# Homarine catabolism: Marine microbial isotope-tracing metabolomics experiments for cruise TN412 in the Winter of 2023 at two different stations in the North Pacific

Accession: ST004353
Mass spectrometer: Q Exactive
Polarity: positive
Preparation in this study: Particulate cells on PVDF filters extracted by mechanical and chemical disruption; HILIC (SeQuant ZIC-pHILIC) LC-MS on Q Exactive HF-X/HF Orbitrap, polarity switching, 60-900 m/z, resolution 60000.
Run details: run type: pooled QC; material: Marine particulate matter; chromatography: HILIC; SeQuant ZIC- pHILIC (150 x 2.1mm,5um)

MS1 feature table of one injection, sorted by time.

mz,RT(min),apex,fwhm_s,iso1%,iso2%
234.185,17.16,3.0e4,72,-,-
96.958,17.18,1.1e5,238,-,-
245.969,17.18,3.1e4,77,-,-
226.936,17.19,6.1e4,98,-,-
112.051,17.19,3.2e4,13,-,-
303.959,17.21,4.5e4,134,-,-
105.045,17.21,3.5e4,52,-,-
94.546,17.22,8.4e4,27,-,-
82.538,17.24,2.4e5,9,-,-
222.952,17.24,5.9e4,234,-,-
60.045,17.26,1.9e5,15,-,-
60.058,17.43,5.7e4,20,-,-
85.077,17.44,1.7e5,4,-,-
112.051,17.44,3.6e4,20,-,-
95.050,17.47,1.6e5,8,-,-
77.039,17.47,5.2e4,25,-,-
368.097,17.47,4.1e4,66,-,-
267.976,17.49,4.4e4,14,-,-
82.538,17.50,2.6e5,20,-,-
83.061,17.52,2.8e5,28,-,-
103.087,17.55,9.8e4,7,-,-
95.050,17.58,1.4e5,4,-,-
94.546,17.60,8.8e4,14,-,-
137.984,17.68,6.6e4,55,-,-
60.058,17.69,4.3e4,7,-,-
77.039,17.71,4.6e4,14,-,-
112.051,17.72,3.8e4,12,-,-
104.071,17.74,2.9e5,14,-,-
83.061,17.75,2.8e5,6,-,-
60.058,17.77,5.2e4,19,-,-
74.061,17.80,2.1e5,60,-,-
236.953,17.80,7.8e4,162,-,-
77.039,17.85,4.8e4,8,-,-
196.974,17.86,3.5e4,180,-,-
98.072,17.89,2.5e5,26,-,-
95.050,17.89,1.6e5,14,-,-
179.997,17.89,5.4e4,128,-,-
104.071,17.91,2.8e5,5,-,-
237.954,17.91,3.5e4,22,-,-
96.081,17.94,5.1e4,167,-,-
112.051,17.94,3.4e4,6,-,-
218.955,17.96,3.3e4,32,-,-
125.020,17.97,4.0e4,141,-,-
94.546,18.00,9.1e4,15,-,-
88.076,18.08,2.5e5,52,-,-
112.051,18.08,4.0e4,11,-,-
60.058,18.09,4.5e4,10,-,-
142.002,18.13,3.6e4,51,-,-
77.039,18.16,4.8e4,26,-,-
112.051,18.20,4.2e4,5,-,-
62.982,18.22,1.0e5,70,-,-
102.067,18.22,3.2e4,22,-,-
82.538,18.23,2.4e5,10,-,-
95.050,18.23,2.0e5,21,-,-
94.546,18.25,8.2e4,13,-,-
137.984,18.27,6.0e4,31,-,-
74.061,18.28,2.3e5,41,-,-
94.547,18.28,6.6e4,14,-,-
112.051,18.28,3.2e4,5,-,-
104.071,18.42,2.9e5,13,-,-
95.050,18.42,1.6e5,6,-,-
60.058,18.42,4.2e4,29,-,-
88.076,18.44,2.4e5,40,-,-
99.056,18.44,1.2e5,75,-,-
112.062,18.44,9.5e4,14,-,-
143.030,18.45,7.3e4,197,-,-
170.068,18.45,3.9e4,17,-,-
313.143,18.45,3.0e4,43,-,-
100.076,18.47,1.4e5,98,-,-
86.061,18.47,1.1e5,381,-,-
345.916,18.50,3.9e4,26,-,-
142.002,18.50,3.3e4,54,-,-
122.970,18.53,3.5e4,82,-,-
149.082,18.54,3.3e4,66,-,-
199.180,18.56,3.1e4,34,-,-
147.113,18.58,1.1e5,21,-,-
123.055,18.59,4.2e4,8,-,-
77.039,18.61,5.1e4,24,-,-
94.546,18.62,9.2e4,27,-,-
130.086,18.64,7.1e4,32,-,-
108.056,18.64,4.8e4,88,-,-
84.081,18.64,4.0e4,22,-,-
282.030,18.65,4.5e4,53,-,-
60.045,18.68,2.3e5,87,-,-
95.050,18.70,1.9e5,15,-,-
137.984,18.70,5.3e4,7,-,-
77.039,18.75,5.7e4,25,-,-
102.022,18.76,1.7e5,104,-,-
82.538,18.78,2.8e5,88,-,-
95.050,18.78,1.8e5,7,-,-
91.543,18.78,6.7e4,61,-,-
94.546,18.79,8.2e4,34,-,-
86.097,18.84,3.8e4,18,-,-
83.061,18.86,2.6e5,10,-,-
85.077,18.86,1.9e5,5,-,-
103.087,18.86,8.5e4,7,-,-
95.050,18.90,2.0e5,7,-,-
269.035,18.90,6.7e4,286,-,-
274.959,19.06,9.3e4,13,-,-
321.913,19.06,3.7e4,15,-,-
303.902,19.07,1.4e5,10,17,14
325.884,19.07,8.0e4,14,28,-
360.906,19.07,4.4e4,15,-,-
366.911,19.07,3.8e4,10,-,-
344.929,19.09,7.2e4,12,23,-
284.870,19.09,5.3e4,13,-,-
83.061,19.10,2.8e5,21,-,-
262.888,19.10,1.6e5,13,-,-
94.547,19.10,5.0e4,26,-,-
119.082,19.10,3.4e4,9,-,-
347.866,19.10,3.2e4,15,-,-
319.880,19.10,3.2e4,14,-,-
320.929,19.10,3.0e4,10,-,-
88.076,19.12,2.4e5,17,-,-
112.051,19.12,4.1e4,24,-,-
95.050,19.13,1.8e5,6,-,-
62.061,19.17,2.0e5,8,-,-
187.108,19.20,3.7e4,50,-,-
62.061,19.21,2.1e5,37,-,-
217.089,19.21,6.9e4,109,-,-
77.039,19.26,4.8e4,14,-,-
94.546,19.31,1.0e5,17,-,-
130.933,19.31,6.0e4,196,-,-
88.076,19.32,2.3e5,8,-,-
228.232,19.41,3.2e4,100,-,-
176.116,19.43,6.3e4,21,-,-
60.058,19.49,3.2e4,39,-,-
94.546,19.52,8.9e4,25,-,-
92.037,19.54,2.2e5,171,-,-
125.020,19.54,4.5e4,57,-,-
126.066,19.60,5.0e4,72,-,-
141.005,19.60,3.3e4,164,-,-
101.028,19.60,3.2e4,7,-,-
95.050,19.62,2.6e5,30,-,-
112.062,19.62,1.8e5,11,-,-
212.074,19.62,1.6e5,21,-,-
77.039,19.62,6.2e4,21,-,-
96.045,19.62,6.0e4,21,-,-
85.051,19.62,5.3e4,11,-,-
159.022,19.62,4.7e4,4,-,-
75.100,19.62,4.4e4,6,-,-
137.057,19.62,3.9e4,4,-,-
113.046,19.62,3.7e4,8,-,-
74.061,19.63,2.2e5,23,-,-
96.056,19.63,5.7e4,22,-,-
123.055,19.63,5.0e4,57,-,-
120.056,19.63,4.6e4,12,-,-
83.039,19.63,2.9e4,15,-,-
100.076,19.65,1.6e5,112,-,-
97.040,19.65,6.3e4,32,-,-
112.051,19.65,3.9e4,44,-,-
197.008,19.66,2.9e5,154,-,-
72.081,19.66,1.6e5,150,-,-
70.066,19.66,9.2e4,32,-,-
345.916,19.66,3.5e4,7,-,-
97.051,19.66,3.0e4,11,-,-
126.041,19.68,6.8e4,515,-,-
111.067,19.72,4.1e4,128,-,-
60.058,19.72,3.7e4,14,-,-
339.264,19.72,3.0e4,88,-,-
86.097,19.74,5.0e4,75,-,-
130.933,19.79,7.4e4,83,-,-
77.039,19.79,6.2e4,22,-,-
141.005,19.79,3.1e4,11,-,-
337.899,19.80,4.7e4,13,-,-
88.076,19.82,2.7e5,16,8,-
85.077,19.83,2.0e5,7,-,-
103.087,19.83,1.0e5,4,-,-
163.033,19.83,4.1e4,7,-,-
62.061,19.85,1.8e5,186,-,-
125.071,19.85,8.4e4,173,-,-
82.538,19.86,2.4e5,9,-,-
102.022,19.86,1.8e5,58,-,-
96.958,19.88,1.2e5,212,-,-
204.942,19.88,4.1e4,7,-,-
238.988,19.90,6.2e4,200,-,-
198.008,19.90,5.1e4,158,-,-
90.526,19.91,6.4e4,32,-,-
239.964,19.91,4.4e4,61,-,-
95.050,19.93,2.5e5,9,-,-
166.071,19.97,4.2e4,24,-,-
163.075,19.97,3.4e4,27,-,-
137.984,19.99,7.5e4,39,-,-
140.021,19.99,7.0e4,169,-,-
201.039,19.99,4.4e4,34,-,-
261.946,19.99,4.0e4,51,-,-
199.006,20.00,4.1e4,25,-,-
88.076,20.04,2.5e5,39,-,-
165.071,20.04,9.7e4,45,-,-
219.989,20.04,7.6e4,145,-,-
233.980,20.04,4.1e4,25,-,-
94.546,20.05,8.1e4,13,-,-
81.045,20.05,4.8e4,39,-,-
95.050,20.07,1.6e5,4,-,-
102.034,20.10,9.5e4,84,-,-
195.974,20.13,1.2e5,190,-,-
167.068,20.18,3.7e4,43,-,-
74.061,20.22,2.5e5,57,-,-
69.045,20.22,1.3e5,4,-,-
94.546,20.22,9.5e4,36,-,-
180.044,20.25,1.5e5,34,8,-
144.982,20.25,8.7e4,166,-,-
137.984,20.27,7.2e4,14,-,-
237.987,20.28,1.6e5,469,-,-
125.045,20.30,8.2e4,292,-,-
116.002,20.32,1.9e5,276,-,-
73.532,20.32,3.6e4,28,-,-
111.039,20.33,1.0e5,131,-,-
60.058,20.36,4.4e4,40,-,-
247.960,20.39,3.0e4,46,-,-
95.050,20.41,1.8e5,15,-,-
253.965,20.41,7.2e4,95,-,-
112.051,20.41,3.1e4,10,-,-
77.039,20.44,4.4e4,19,-,-
95.050,20.46,2.1e5,8,-,-
118.035,20.46,1.7e5,283,-,-
102.022,20.47,1.8e5,35,-,-
112.062,20.50,5.4e4,22,-,-
82.538,20.55,2.8e5,78,-,-
77.039,20.57,5.0e4,8,-,-
85.077,20.60,1.9e5,9,-,-
103.087,20.60,7.0e4,4,-,-
98.991,20.62,3.3e4,6,-,-
95.050,20.65,2.3e5,8,-,-
223.986,20.65,7.1e4,465,-,-
77.039,20.65,5.6e4,20,-,-
88.076,20.68,2.2e5,9,-,-
60.058,20.68,4.7e4,23,-,-
142.002,20.70,3.8e4,22,-,-
95.050,20.73,2.5e5,21,-,-
140.004,20.73,1.3e5,306,-,-
90.526,20.73,6.0e4,52,-,-
134.999,20.74,3.2e4,32,-,-
60.058,20.85,3.8e4,9,-,-
102.022,20.90,1.9e5,57,-,-
103.087,20.90,7.2e4,4,-,-
60.064,20.91,8.3e4,14,-,-
88.076,20.93,2.4e5,9,-,-
94.546,20.95,1.1e5,30,-,-
163.033,20.98,3.7e4,30,-,-
143.011,21.04,4.0e4,35,-,-
157.028,21.06,9.8e4,297,-,-
137.984,21.06,7.6e4,59,-,-
221.023,21.06,5.3e4,59,-,-
119.082,21.09,3.8e4,6,-,-
98.995,21.12,4.8e4,211,-,-
102.034,21.13,8.7e4,84,-,-
123.055,21.15,3.3e4,6,-,-
239.985,21.16,8.3e4,92,-,-
88.076,21.18,2.3e5,12,-,-
122.547,21.18,3.7e4,14,-,-
95.050,21.20,2.4e5,8,-,-
94.546,21.23,8.9e4,10,-,-
94.547,21.29,5.4e4,23,-,-
95.050,21.32,2.5e5,5,-,-
125.020,21.37,4.1e4,25,-,-
104.071,21.40,2.7e5,97,-,-
176.093,21.41,3.3e4,30,-,-
137.984,21.44,6.9e4,49,-,-
74.061,21.49,2.5e5,42,-,-
103.087,21.55,1.2e5,4,-,-
119.082,21.55,8.8e4,5,-,-
94.546,21.55,8.3e4,23,-,-
123.067,21.55,4.7e4,162,-,-
87.056,21.57,6.2e4,157,-,-
74.061,21.60,2.6e5,8,-,-
60.045,21.65,2.9e5,122,-,-
84.056,21.65,1.7e5,405,-,-
77.039,21.65,6.0e4,61,-,-
137.082,21.66,4.4e4,71,-,-
95.050,21.71,2.6e5,23,-,-
118.035,21.76,1.7e5,47,-,-
74.061,21.77,2.5e5,6,5,-
177.055,21.79,4.9e4,81,-,-
94.546,21.81,7.5e4,13,-,-
279.159,21.81,3.6e4,56,-,-
83.061,21.87,2.9e5,64,6,-
100.076,21.87,1.4e5,130,-,-
217.107,21.91,4.2e4,149,-,-
82.538,21.98,2.9e5,29,-,-
104.071,21.99,2.7e5,60,6,-
125.071,21.99,6.9e4,6,-,-
95.050,22.02,2.8e5,8,-,-
74.061,22.04,2.5e5,18,-,-
102.022,22.04,1.9e5,33,-,-
103.087,22.04,9.0e4,8,-,-
140.082,22.04,7.1e4,122,-,-
145.108,22.04,3.3e4,25,-,-
238.951,22.05,3.7e4,26,-,-
223.096,22.08,4.7e4,141,-,-
74.061,22.13,2.5e5,25,-,-
94.546,22.13,8.1e4,35,-,-
82.538,22.16,2.4e5,7,-,-
96.089,22.16,6.5e4,53,-,-
84.056,22.19,1.6e5,25,-,-
87.056,22.24,7.2e4,42,-,-
139.988,22.24,3.0e4,24,-,-
88.076,22.27,2.7e5,39,-,-
152.047,22.27,4.8e4,179,-,-
102.022,22.29,2.1e5,21,-,-
228.196,22.29,9.7e4,447,-,-
95.050,22.35,2.9e5,10,-,-
142.061,22.35,5.0e4,91,-,-
107.071,22.35,3.4e4,217,-,-
150.027,22.35,3.0e4,54,-,-
84.056,22.38,1.7e5,10,-,-
137.984,22.38,6.0e4,25,-,-
98.072,22.44,2.8e5,41,-,-
88.076,22.46,2.6e5,13,-,-
112.051,22.46,4.3e4,19,-,-
94.546,22.50,7.6e4,24,-,-
118.035,22.55,1.8e5,38,-,-
137.984,22.55,5.2e4,4,-,-
95.050,22.57,2.9e5,18,-,-
140.004,22.64,1.2e5,88,-,-
226.180,22.64,3.2e4,59,-,-
118.035,22.66,1.8e5,8,-,-
111.056,22.66,8.5e4,366,-,-
102.034,22.66,7.4e4,82,-,-
83.061,22.74,2.9e5,15,-,-
113.071,22.74,2.0e5,164,-,-
69.045,22.74,1.5e5,4,-,-
87.092,22.74,1.2e5,11,-,-
140.082,22.74,1.1e5,37,-,-
102.067,22.74,7.2e4,4,-,-
89.071,22.74,6.8e4,5,-,-
137.082,22.74,6.8e4,40,-,-
131.082,22.74,3.4e4,8,-,-
154.098,22.74,3.2e4,15,-,-
84.012,22.77,2.2e5,408,-,-
103.087,22.78,1.1e5,8,-,-
94.546,22.78,8.2e4,10,-,-
119.082,22.78,7.0e4,4,-,-
234.918,22.78,4.6e4,7,-,-
153.077,22.78,3.1e4,30,-,-
104.071,22.80,2.5e5,26,7,-
88.076,22.80,2.5e5,33,-,-
83.061,22.82,2.6e5,30,8,-
122.007,22.82,2.6e5,22,-,-
73.077,22.82,2.0e5,6,-,-
126.066,22.82,7.1e4,32,-,-
99.067,22.83,3.0e4,85,-,-
143.040,22.89,6.7e4,154,-,-
74.061,22.92,2.8e5,44,-,-
102.055,22.94,3.1e4,64,-,-
118.035,22.96,2.3e5,15,-,-
100.076,22.97,1.3e5,34,-,-
414.981,22.97,3.4e4,51,-,-
118.086,23.05,2.9e5,6,-,-
83.038,23.05,5.8e4,31,-,-
116.989,23.09,7.7e4,29,-,-
98.072,23.13,2.5e5,21,-,-
73.077,23.13,1.8e5,4,-,-
62.982,23.13,1.4e5,4,-,-
69.045,23.13,1.1e5,4,-,-
168.946,23.13,8.2e4,6,-,-
314.002,23.13,4.8e4,69,-,-
118.086,23.16,2.5e5,13,-,-
234.918,23.16,1.1e5,6,-,-
274.910,23.16,5.8e4,6,-,-
199.041,23.20,1.5e5,100,-,-
239.021,23.20,1.5e5,72,-,-
182.031,23.20,1.4e5,75,-,-
231.983,23.20,1.3e5,72,-,-
171.959,23.20,6.2e4,95,-,-
247.961,23.20,3.3e4,77,-,-
94.546,23.22,9.1e4,43,-,-
241.019,23.22,6.3e4,64,-,-
201.039,23.22,4.7e4,49,-,-
88.024,23.22,3.5e4,16,-,-
124.038,23.23,6.5e4,106,-,-
240.022,23.25,5.8e4,56,-,-
232.984,23.25,3.7e4,29,-,-
225.021,23.27,2.1e5,98,-,-
113.071,23.27,1.6e5,19,-,-
183.028,23.27,1.6e5,302,-,-
240.998,23.27,8.1e4,97,-,-
269.010,23.28,1.0e5,99,-,-
75.056,23.30,2.8e5,13,-,-
128.954,23.30,2.6e5,5,-,-
142.002,23.30,4.4e4,68,-,-
328.978,23.30,3.5e4,42,-,-
313.000,23.31,1.4e5,98,-,-
156.983,23.31,5.5e4,82,-,-
182.024,23.33,8.2e4,106,-,-
104.908,23.33,5.6e4,48,-,-
140.004,23.37,2.1e5,48,-,-
83.061,23.37,1.9e5,9,-,-
190.956,23.37,1.6e5,83,-,-
208.967,23.37,5.4e4,69,-,-
200.042,23.37,4.2e4,49,-,-
270.011,23.37,3.2e4,19,-,-
271.008,23.37,3.1e4,6,-,-
173.992,23.39,1.3e5,95,-,-
168.946,23.44,4.3e4,7,-,-
216.005,23.47,8.2e4,81,-,-
145.028,23.47,5.0e4,37,-,-
233.981,23.47,3.7e4,65,-,-
218.003,23.47,3.4e4,57,-,-
98.991,23.47,2.9e4,10,-,-
